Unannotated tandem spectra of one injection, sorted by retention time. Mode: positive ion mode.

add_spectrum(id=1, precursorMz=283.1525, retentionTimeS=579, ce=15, peak_list={144.0817: 32, 167.0784: 26, 183.0773: 26, 190.8653: 28, 201.8985: 27, 209.0909: 27, 219.2736: 44, 226.1207: 24, 268.7353: 24, 283.1533: 100})

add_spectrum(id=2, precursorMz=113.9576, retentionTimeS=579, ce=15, peak_list={51.9026: 99, 55.9934: 37, 87.9969: 31, 99.0157: 14, 99.8574: 100, 100.0622: 25, 104.9341: 16, 106.1072: 28})

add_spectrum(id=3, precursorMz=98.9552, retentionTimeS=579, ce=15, peak_list={66.0398: 91, 80.9449: 100, 91.5164: 95})

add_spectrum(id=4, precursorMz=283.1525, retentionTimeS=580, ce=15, peak_list={113.9587: 61, 118.0268: 58, 124.0109: 53, 157.0842: 84, 162.8727: 43, 170.0968: 42, 171.1010: 100, 190.8713: 89, 198.1156: 69, 240.2343: 85})

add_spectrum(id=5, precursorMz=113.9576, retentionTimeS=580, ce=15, peak_list={75.6382: 100, 75.7633: 51})

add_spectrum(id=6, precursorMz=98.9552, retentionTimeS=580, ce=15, peak_list={86.7510: 100})

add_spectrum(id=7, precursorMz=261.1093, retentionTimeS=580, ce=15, peak_list={107.0390: 39, 116.9011: 56, 128.9588: 50, 134.0996: 84, 151.9151: 67, 160.1156: 37, 161.1142: 99, 178.9578: 100, 199.1425: 39, 261.1124: 57})

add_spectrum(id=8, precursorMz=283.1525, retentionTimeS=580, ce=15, peak_list={152.0578: 62, 157.0841: 91, 169.0874: 52, 170.0938: 84, 185.1129: 57, 196.0375: 61, 240.2290: 100, 240.2386: 60, 241.0877: 60, 283.1506: 66})

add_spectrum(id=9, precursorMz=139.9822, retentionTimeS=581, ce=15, peak_list={100.9493: 100})

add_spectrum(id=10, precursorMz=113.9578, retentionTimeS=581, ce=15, peak_list={55.9394: 100, 58.9660: 78, 81.1032: 86, 83.9196: 41, 84.9284: 69, 86.0024: 41, 90.9508: 49, 98.9138: 68, 109.0633: 47, 109.9762: 75})

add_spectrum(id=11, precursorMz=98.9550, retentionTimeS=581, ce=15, peak_list={90.5513: 100})

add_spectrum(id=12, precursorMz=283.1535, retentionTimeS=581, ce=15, peak_list={95.0818: 20, 156.0736: 20, 165.1595: 34, 173.0937: 24, 178.0709: 20, 240.2290: 47, 240.2337: 100, 240.8836: 20, 241.2363: 31, 283.1512: 38})

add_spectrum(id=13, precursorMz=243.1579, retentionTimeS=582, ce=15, peak_list={79.0493: 56, 116.9754: 53, 130.9192: 48, 135.0711: 44, 141.0630: 44, 144.8593: 79, 147.1138: 49, 212.0904: 54, 227.1071: 46, 231.0494: 100})

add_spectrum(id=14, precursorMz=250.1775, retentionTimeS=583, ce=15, peak_list={88.9998: 43, 145.0017: 100, 149.1248: 43, 152.0578: 57, 165.1215: 60, 193.0057: 81, 194.9574: 75, 208.0493: 47, 225.8336: 48, 233.1632: 49})

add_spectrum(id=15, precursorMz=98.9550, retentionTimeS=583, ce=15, peak_list={87.1312: 100})

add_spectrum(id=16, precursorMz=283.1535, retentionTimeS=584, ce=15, peak_list={103.0452: 56, 129.0654: 100, 135.1116: 87, 138.9805: 65, 170.0907: 58, 171.8621: 87, 184.1064: 68, 194.8210: 74, 198.1229: 60, 240.2281: 61})

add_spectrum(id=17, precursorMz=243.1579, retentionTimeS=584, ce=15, peak_list={80.0532: 39, 125.0631: 81, 125.0889: 60, 134.0672: 100, 158.0810: 64, 160.9874: 73, 227.1040: 44, 227.1787: 67, 229.0273: 56, 243.1566: 49})

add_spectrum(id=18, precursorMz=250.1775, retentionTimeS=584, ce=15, peak_list={124.9833: 95, 126.0064: 51, 128.0594: 100, 132.8978: 51, 150.9102: 56, 182.0200: 84, 186.9130: 72, 221.1300: 65, 224.1210: 56, 235.0930: 89})

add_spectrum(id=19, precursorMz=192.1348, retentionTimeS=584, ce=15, peak_list={67.0478: 15, 91.0477: 70, 113.9579: 13, 119.0433: 100, 120.0443: 14, 131.8595: 20, 152.0572: 12, 165.0624: 12, 175.0715: 14, 181.8371: 21})

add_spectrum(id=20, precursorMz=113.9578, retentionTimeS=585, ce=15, peak_list={59.9537: 100, 70.1687: 6})

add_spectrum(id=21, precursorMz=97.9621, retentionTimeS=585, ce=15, peak_list={96.5436: 100})

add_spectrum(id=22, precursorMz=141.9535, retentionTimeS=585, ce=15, peak_list={81.0628: 23, 103.9489: 100, 103.9518: 39, 125.8466: 87, 127.0482: 14})

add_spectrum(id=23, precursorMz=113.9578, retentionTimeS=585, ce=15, peak_list={70.1836: 55, 104.9475: 100})

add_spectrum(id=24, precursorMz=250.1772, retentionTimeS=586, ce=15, peak_list={103.0474: 72, 145.0992: 82, 164.9948: 63, 165.0821: 92, 169.1013: 62, 178.0734: 98, 181.0597: 88, 196.2027: 100, 215.0814: 74, 250.1767: 86})

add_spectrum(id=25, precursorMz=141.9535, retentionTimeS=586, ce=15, peak_list={59.9232: 35, 60.9811: 15, 100.9503: 28, 103.9500: 100, 104.0012: 34, 116.0542: 25, 128.0549: 21})

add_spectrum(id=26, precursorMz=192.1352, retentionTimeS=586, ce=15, peak_list={72.9291: 8, 91.0472: 48, 119.0430: 100, 144.9962: 8, 151.9824: 8, 171.0311: 13, 183.1659: 8, 188.0134: 17, 189.8849: 8, 192.1345: 8})

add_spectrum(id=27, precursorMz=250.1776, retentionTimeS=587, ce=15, peak_list={82.0592: 100, 122.0861: 41, 149.9021: 56, 167.0781: 41, 167.0863: 42, 190.9289: 32, 192.9814: 41, 194.9797: 46, 208.0790: 68, 221.0697: 34})

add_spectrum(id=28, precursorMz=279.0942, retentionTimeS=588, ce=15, peak_list={172.8573: 5, 173.0479: 31, 183.0988: 6, 197.0260: 5, 201.0433: 100, 202.0496: 10, 217.0942: 5, 225.0838: 7, 253.1765: 5, 279.0965: 64})

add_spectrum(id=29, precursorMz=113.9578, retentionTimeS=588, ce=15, peak_list={56.0346: 53, 63.0144: 44, 63.0734: 69, 76.9664: 55, 88.9958: 60, 90.0567: 46, 90.0976: 100, 95.0534: 52, 99.9295: 53, 104.9641: 37})

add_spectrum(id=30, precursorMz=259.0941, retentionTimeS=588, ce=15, peak_list={90.0545: 100, 107.0784: 94, 109.0666: 58, 140.0525: 48, 149.0521: 99, 177.0006: 55, 179.0303: 70, 185.0907: 48, 187.9184: 51, 208.0192: 52})

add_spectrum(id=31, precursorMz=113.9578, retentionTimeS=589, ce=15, peak_list={72.9322: 100})

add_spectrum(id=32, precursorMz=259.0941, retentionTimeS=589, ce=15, peak_list={70.0214: 37, 96.0519: 64, 114.9807: 61, 120.9677: 43, 129.0660: 100, 135.0102: 34, 137.0896: 37, 182.0659: 38, 196.9764: 29, 203.1071: 82})

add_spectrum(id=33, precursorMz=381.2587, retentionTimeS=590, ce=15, peak_list={142.0221: 27, 177.8432: 20, 178.9894: 14, 240.2317: 67, 251.0700: 25, 281.8974: 21, 301.0931: 16, 323.2472: 31, 369.3329: 17, 381.2581: 100})

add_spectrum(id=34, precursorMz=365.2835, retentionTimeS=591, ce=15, peak_list={146.9790: 16, 221.0523: 12, 240.2315: 100, 241.2356: 15, 247.0688: 14, 262.2136: 54, 307.2728: 93, 307.2796: 25, 308.2790: 19, 365.2834: 75})

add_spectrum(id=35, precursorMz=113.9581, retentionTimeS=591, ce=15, peak_list={82.5519: 31, 86.9009: 26, 106.5242: 100})

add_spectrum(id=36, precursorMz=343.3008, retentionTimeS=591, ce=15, peak_list={240.2311: 100, 241.2338: 24, 339.8395: 3})

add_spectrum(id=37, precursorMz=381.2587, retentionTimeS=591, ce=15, peak_list={132.8998: 10, 163.0143: 10, 179.0312: 17, 225.0560: 13, 240.2299: 29, 241.2375: 28, 283.0897: 8, 313.6643: 9, 323.2487: 21, 381.2599: 100})

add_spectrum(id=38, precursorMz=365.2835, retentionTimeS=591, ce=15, peak_list={126.0453: 27, 126.9774: 15, 212.2008: 15, 240.2303: 71, 262.2153: 68, 307.2748: 100, 308.2797: 29, 326.1000: 14, 330.2724: 14, 365.2858: 96})

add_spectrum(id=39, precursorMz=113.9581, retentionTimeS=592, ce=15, peak_list={50.9858: 81, 67.4196: 100})

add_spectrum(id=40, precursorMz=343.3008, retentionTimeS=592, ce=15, peak_list={85.0930: 5, 240.2312: 100, 241.2322: 8})

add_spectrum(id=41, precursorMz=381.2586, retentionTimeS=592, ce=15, peak_list={129.9561: 13, 142.0223: 23, 147.1130: 13, 192.8304: 26, 240.2276: 35, 285.0869: 13, 323.2490: 19, 341.7415: 16, 379.1825: 12, 381.2603: 100})

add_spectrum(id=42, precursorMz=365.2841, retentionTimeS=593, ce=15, peak_list={95.0806: 16, 213.9194: 32, 240.2315: 46, 241.1777: 15, 243.1786: 23, 262.2119: 31, 265.0791: 19, 307.2787: 100, 307.8627: 34, 365.2860: 91})

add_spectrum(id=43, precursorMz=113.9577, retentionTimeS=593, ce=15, peak_list={60.1537: 19, 72.9311: 100, 76.9963: 25, 97.8174: 25, 110.2971: 40})

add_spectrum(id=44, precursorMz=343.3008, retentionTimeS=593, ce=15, peak_list={98.9757: 3, 171.8719: 3, 240.2321: 100, 241.2332: 18, 305.0580: 3})

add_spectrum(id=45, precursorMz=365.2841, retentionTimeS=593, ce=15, peak_list={114.9807: 21, 126.0441: 44, 147.1125: 30, 169.9209: 38, 240.2329: 42, 262.2184: 24, 265.0824: 32, 307.2730: 78, 312.2019: 25, 365.2822: 100})

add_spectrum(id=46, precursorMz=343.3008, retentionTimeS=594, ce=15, peak_list={98.9779: 5, 104.0565: 6, 137.0035: 8, 144.1464: 5, 166.0666: 10, 240.2313: 100, 241.2298: 12, 241.2397: 11, 293.2262: 5, 297.1667: 5})

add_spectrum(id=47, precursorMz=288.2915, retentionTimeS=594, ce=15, peak_list={86.9694: 12, 105.9717: 12, 110.9537: 14, 120.0950: 15, 172.1146: 14, 172.9774: 13, 220.1209: 12, 249.0721: 14, 270.7652: 14, 288.2909: 100})

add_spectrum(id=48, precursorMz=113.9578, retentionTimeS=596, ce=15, peak_list={74.1124: 100, 82.4518: 82})

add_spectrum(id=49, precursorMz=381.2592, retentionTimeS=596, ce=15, peak_list={98.9682: 92, 123.0392: 75, 179.0273: 71, 180.0456: 90, 190.8329: 79, 195.0305: 65, 240.2284: 65, 301.8558: 93, 339.2605: 69, 340.3298: 100})

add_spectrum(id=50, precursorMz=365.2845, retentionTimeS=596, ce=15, peak_list={91.0480: 100, 109.0545: 37, 109.0951: 40, 149.0105: 47, 162.8781: 76, 173.8729: 36, 179.0127: 34, 205.0680: 35, 266.8622: 40, 365.2799: 83})

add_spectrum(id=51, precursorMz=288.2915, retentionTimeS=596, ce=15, peak_list={73.0213: 10, 88.0682: 20, 93.0629: 28, 106.0573: 9, 132.9770: 10, 158.0922: 13, 203.1355: 10, 227.1997: 31, 230.0364: 20, 288.2917: 100})

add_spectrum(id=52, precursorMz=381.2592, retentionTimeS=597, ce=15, peak_list={93.0637: 39, 140.9075: 32, 141.0573: 37, 159.0799: 38, 195.0277: 52, 230.8852: 54, 233.9450: 31, 252.8302: 56, 273.9721: 100, 302.0876: 51})

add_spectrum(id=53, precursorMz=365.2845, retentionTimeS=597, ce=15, peak_list={212.0479: 34, 225.0557: 42, 232.7892: 38, 239.0093: 33, 252.8080: 39, 259.2073: 39, 264.1139: 47, 307.2763: 46, 309.0999: 42, 347.1972: 100})

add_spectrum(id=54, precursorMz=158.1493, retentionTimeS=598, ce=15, peak_list={53.0340: 50, 71.9521: 100, 111.0308: 80, 118.9018: 59, 124.0517: 45, 128.0574: 54, 137.0340: 45, 144.0824: 70, 144.1439: 90, 158.1524: 67})

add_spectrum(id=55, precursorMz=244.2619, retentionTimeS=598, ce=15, peak_list={77.8811: 47, 125.8650: 47, 137.0034: 47, 147.0507: 50, 157.0987: 93, 161.9155: 73, 163.9197: 44, 191.2248: 55, 199.0050: 60, 244.2617: 100})

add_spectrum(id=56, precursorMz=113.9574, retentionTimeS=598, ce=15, peak_list={83.9244: 100})

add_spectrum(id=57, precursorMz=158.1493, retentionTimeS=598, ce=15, peak_list={102.0848: 100, 115.0504: 14, 117.0655: 25, 129.0642: 21, 130.0582: 15, 133.9598: 10, 143.0789: 14, 156.0737: 36, 158.1469: 55, 158.1521: 22})

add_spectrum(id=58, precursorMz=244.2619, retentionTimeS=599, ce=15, peak_list={129.0633: 31, 132.0755: 31, 133.0478: 39, 133.0995: 26, 145.0466: 36, 160.9657: 42, 178.9602: 30, 226.1215: 31, 228.1378: 26, 244.2592: 100})

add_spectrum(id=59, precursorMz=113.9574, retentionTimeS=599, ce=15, peak_list={91.0441: 63, 109.4940: 63, 113.9574: 100})

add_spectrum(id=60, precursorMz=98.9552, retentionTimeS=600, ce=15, peak_list={94.7400: 33, 95.4890: 100})

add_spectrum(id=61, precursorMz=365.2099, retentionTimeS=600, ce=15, peak_list={131.0429: 17, 187.0240: 15, 214.1168: 16, 260.0896: 18, 263.1425: 16, 277.0849: 16, 311.1980: 18, 347.2010: 60, 362.7704: 14, 365.2085: 100})

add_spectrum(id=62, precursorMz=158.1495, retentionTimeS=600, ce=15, peak_list={115.0486: 69, 128.0545: 50, 141.0668: 100, 158.1470: 57})

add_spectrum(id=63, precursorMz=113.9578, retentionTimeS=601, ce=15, peak_list={72.9298: 100})

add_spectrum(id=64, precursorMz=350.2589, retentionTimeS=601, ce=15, peak_list={59.0232: 37, 60.0224: 79, 84.9563: 62, 115.0489: 41, 115.0536: 75, 115.0884: 89, 171.1170: 100, 201.0899: 44, 205.0971: 88, 350.2545: 51})

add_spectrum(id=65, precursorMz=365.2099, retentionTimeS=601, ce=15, peak_list={105.0644: 46, 120.0760: 34, 136.9831: 24, 192.0690: 20, 202.0526: 24, 263.1391: 90, 284.7522: 74, 327.2141: 22, 347.2000: 72, 365.2106: 100})

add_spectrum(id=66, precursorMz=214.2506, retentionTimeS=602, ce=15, peak_list={81.9823: 17, 109.0407: 18, 115.0461: 19, 116.9239: 10, 117.0640: 23, 132.9236: 9, 137.0573: 12, 164.8989: 9, 166.9601: 18, 214.2510: 100})

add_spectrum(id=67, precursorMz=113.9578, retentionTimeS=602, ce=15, peak_list={83.1065: 100})

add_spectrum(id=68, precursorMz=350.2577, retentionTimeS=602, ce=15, peak_list={61.0041: 20, 87.0553: 73, 89.0354: 27, 105.0666: 20, 115.0903: 100, 123.0729: 20, 132.9735: 37, 143.0855: 21, 169.0542: 20, 336.1505: 45})

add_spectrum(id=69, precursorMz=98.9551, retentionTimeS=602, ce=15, peak_list={65.1496: 100})

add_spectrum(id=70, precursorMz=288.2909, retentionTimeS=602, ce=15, peak_list={70.0564: 1, 85.0934: 2, 102.0822: 1, 106.0777: 4, 122.0035: 1, 159.1160: 2, 245.2637: 3, 270.2809: 6, 271.2817: 3, 288.2914: 100})

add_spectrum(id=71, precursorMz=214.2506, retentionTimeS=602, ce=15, peak_list={97.9272: 30, 128.0584: 28, 131.9225: 26, 132.9547: 33, 137.0341: 42, 184.0883: 46, 199.1116: 31, 202.0769: 35, 207.0950: 23, 214.2508: 100})

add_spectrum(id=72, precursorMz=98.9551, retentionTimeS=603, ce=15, peak_list={53.6349: 100})

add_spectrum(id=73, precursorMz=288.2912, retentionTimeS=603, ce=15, peak_list={102.0848: 7, 106.0783: 4, 169.0974: 3, 237.2055: 3, 244.2616: 4, 245.8383: 4, 260.0721: 3, 270.2780: 10, 271.2828: 4, 288.2915: 100})

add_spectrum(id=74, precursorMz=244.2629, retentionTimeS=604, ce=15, peak_list={138.0113: 6, 184.0750: 7, 184.8596: 10, 211.1109: 11, 214.1152: 8, 216.1095: 6, 226.2507: 14, 226.2552: 17, 244.2601: 83, 244.2652: 100})

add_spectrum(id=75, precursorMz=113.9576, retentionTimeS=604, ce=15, peak_list={86.0086: 100})

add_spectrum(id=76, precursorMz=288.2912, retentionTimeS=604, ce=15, peak_list={88.0690: 4, 128.0603: 4, 130.9166: 7, 167.0818: 6, 183.0061: 4, 186.8555: 3, 242.0733: 3, 270.2805: 8, 271.2893: 3, 288.2902: 100})

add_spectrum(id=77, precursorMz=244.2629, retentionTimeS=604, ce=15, peak_list={145.0070: 8, 158.0645: 4, 204.1740: 5, 208.0586: 5, 209.1334: 4, 226.2473: 9, 226.2551: 6, 227.2619: 6, 229.1509: 3, 244.2619: 100})

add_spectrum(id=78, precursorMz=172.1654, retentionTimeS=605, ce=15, peak_list={116.0990: 56, 117.1048: 18, 120.0733: 37, 120.0845: 24, 129.0606: 32, 130.1544: 16, 133.9203: 49, 141.0626: 26, 159.1025: 19, 172.1662: 100})

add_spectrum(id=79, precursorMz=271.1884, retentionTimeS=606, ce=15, peak_list={119.0520: 6, 145.9032: 6, 147.0753: 6, 156.8877: 12, 160.0852: 11, 172.1198: 7, 220.2058: 8, 226.1280: 6, 244.1331: 9, 271.1881: 100})

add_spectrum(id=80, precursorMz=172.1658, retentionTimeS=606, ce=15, peak_list={77.0308: 17, 104.0575: 20, 105.0617: 10, 107.0798: 10, 129.0655: 24, 130.1551: 17, 146.9945: 10, 159.0727: 25, 159.9500: 16, 172.1680: 100})

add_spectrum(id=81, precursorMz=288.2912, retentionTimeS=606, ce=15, peak_list={164.9221: 9, 172.8561: 9, 173.9892: 10, 174.1814: 12, 175.0705: 11, 176.0770: 11, 223.1061: 9, 226.2514: 12, 254.8739: 9, 288.2900: 100})

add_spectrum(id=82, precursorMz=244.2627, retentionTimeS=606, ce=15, peak_list={105.0634: 7, 117.0075: 5, 120.0742: 5, 152.0390: 6, 166.0725: 5, 182.0670: 9, 202.0776: 13, 216.9936: 13, 226.2498: 11, 244.2636: 100})

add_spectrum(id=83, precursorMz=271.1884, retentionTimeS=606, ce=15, peak_list={114.0264: 5, 142.0716: 4, 146.0936: 6, 150.9118: 7, 165.0631: 6, 183.1066: 6, 225.0350: 4, 227.2633: 7, 230.1620: 5, 271.1893: 100})

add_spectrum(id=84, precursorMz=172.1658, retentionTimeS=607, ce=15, peak_list={111.9744: 23, 119.0806: 32, 130.1538: 100, 131.0773: 65, 131.9225: 35, 133.0440: 29, 133.0995: 56, 145.0926: 22, 172.1661: 46})

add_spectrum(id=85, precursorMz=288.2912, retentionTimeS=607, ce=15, peak_list={95.0439: 12, 115.0486: 8, 160.8620: 14, 167.9920: 6, 178.0752: 7, 181.8992: 10, 197.0582: 7, 227.2051: 8, 249.1445: 9, 288.2895: 100})

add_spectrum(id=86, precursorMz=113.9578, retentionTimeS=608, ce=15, peak_list={60.3436: 27, 60.3657: 67, 66.2572: 100, 77.0304: 66})

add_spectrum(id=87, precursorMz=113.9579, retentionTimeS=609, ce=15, peak_list={58.9276: 40, 60.0699: 77, 64.8987: 43, 68.9131: 100, 72.0756: 45, 76.0784: 35, 88.8834: 35, 92.9417: 26, 98.9066: 40, 107.0174: 40})

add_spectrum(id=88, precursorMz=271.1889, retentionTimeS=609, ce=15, peak_list={75.0207: 23, 77.0314: 19, 87.0522: 18, 101.0889: 24, 115.0487: 30, 127.9037: 23, 146.1048: 30, 173.9045: 21, 184.8619: 19, 271.1852: 100})

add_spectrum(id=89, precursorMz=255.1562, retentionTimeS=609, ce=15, peak_list={79.0461: 100, 97.0974: 51, 101.9549: 86, 107.0806: 57, 140.9069: 60, 176.9570: 51, 213.0827: 63, 231.1730: 48, 237.0930: 86, 253.0867: 84})

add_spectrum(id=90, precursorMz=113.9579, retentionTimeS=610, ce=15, peak_list={56.7769: 100})

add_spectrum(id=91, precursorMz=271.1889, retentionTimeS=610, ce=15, peak_list={105.0653: 44, 107.0788: 85, 117.0663: 60, 128.0545: 69, 135.1152: 100, 145.0594: 48, 155.0411: 63, 166.0736: 54, 208.0855: 40, 255.0686: 79})

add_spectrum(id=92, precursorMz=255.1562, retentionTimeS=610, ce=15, peak_list={128.0569: 30, 129.0623: 100, 167.9100: 43, 171.0741: 38, 175.0686: 30, 197.2310: 37, 215.1421: 57, 238.0819: 46, 238.1087: 32, 239.1457: 40})

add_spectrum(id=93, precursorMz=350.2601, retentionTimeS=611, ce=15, peak_list={89.0367: 28, 115.0463: 46, 115.0870: 100, 134.9871: 30, 143.0843: 39, 164.9922: 50, 171.1124: 32, 171.1210: 38, 273.1933: 30, 309.1642: 56})

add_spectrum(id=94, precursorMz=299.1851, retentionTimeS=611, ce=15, peak_list={94.0226: 43, 128.0545: 100, 135.1029: 31, 145.8708: 28, 171.9986: 40, 198.1814: 35, 203.0013: 30, 230.1906: 27, 259.1284: 41, 285.2069: 34})

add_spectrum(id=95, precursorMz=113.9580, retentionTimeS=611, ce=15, peak_list={64.5980: 31, 77.0331: 100})

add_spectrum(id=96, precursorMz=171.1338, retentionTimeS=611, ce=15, peak_list={96.9983: 31, 100.9274: 100, 105.0629: 28, 116.0566: 72, 122.0990: 28, 128.0607: 98, 131.9245: 49, 155.0154: 75, 155.0834: 52, 158.1003: 63})

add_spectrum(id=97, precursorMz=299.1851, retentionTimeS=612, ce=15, peak_list={129.8780: 20, 132.0840: 34, 146.0920: 23, 168.9682: 17, 175.0397: 19, 176.9835: 21, 192.8271: 17, 217.8593: 31, 221.1352: 24, 299.1846: 100})

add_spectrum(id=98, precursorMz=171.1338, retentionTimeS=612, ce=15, peak_list={72.9298: 45, 98.9569: 38, 105.0629: 47, 113.0645: 33, 114.0872: 64, 127.0509: 100, 137.0549: 30, 169.0828: 32})

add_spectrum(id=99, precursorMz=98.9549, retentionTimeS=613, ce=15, peak_list={68.1123: 75, 70.9454: 100})

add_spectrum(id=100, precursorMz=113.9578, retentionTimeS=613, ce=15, peak_list={54.2093: 100, 64.3198: 40, 102.9476: 51})

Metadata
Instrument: Waters SYNAPT G2-S
